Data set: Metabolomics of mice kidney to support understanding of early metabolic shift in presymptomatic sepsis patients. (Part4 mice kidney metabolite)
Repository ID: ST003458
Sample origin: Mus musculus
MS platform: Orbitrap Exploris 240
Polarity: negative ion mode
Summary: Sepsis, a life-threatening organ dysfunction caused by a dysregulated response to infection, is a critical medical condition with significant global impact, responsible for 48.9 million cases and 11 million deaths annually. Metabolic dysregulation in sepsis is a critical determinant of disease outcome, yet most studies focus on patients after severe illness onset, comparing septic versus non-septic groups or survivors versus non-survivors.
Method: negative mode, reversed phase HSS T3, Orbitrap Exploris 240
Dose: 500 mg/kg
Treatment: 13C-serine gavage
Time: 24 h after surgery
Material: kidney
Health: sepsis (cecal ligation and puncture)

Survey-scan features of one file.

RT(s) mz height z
278 129.019 1.3e5 -
278 111.020 1.3e5 -
278 302.045 1.3e5 -
278 466.206 1.2e5 -
278 115.040 6.2e5 1
278 463.151 2.6e5 -
279 329.220 4.0e5 1
279 125.873 2.2e5 -
279 103.040 2.2e5 -
279 364.003 2.0e5 -
279 353.974 1.4e5 -
279 343.946 1.4e5 -
279 345.942 9.7e4 -
279 329.183 8.8e4 -
280 405.163 2.4e5 1
280 276.102 3.6e5 -
280 344.031 2.5e5 -
280 345.039 1.7e5 -
280 369.979 1.4e5 -
280 334.003 1.3e5 -
280 130.087 1.2e5 -
281 259.094 4.9e5 -
281 361.173 3.6e5 -
281 302.136 1.8e5 -
281 371.082 1.8e5 -
281 274.141 1.3e5 -
281 201.125 1.2e5 -
281 487.252 1.0e5 -
281 386.241 9.3e4 -
281 372.139 6.0e5 -
281 403.068 4.3e5 -
281 393.039 3.0e5 -
281 358.070 2.0e5 -
281 383.011 1.9e5 -
281 385.008 1.1e5 -
281 348.042 1.0e5 -
281 384.018 1.0e5 -
282 231.099 3.5e5 -
282 187.072 2.3e5 -
282 345.091 1.5e5 -
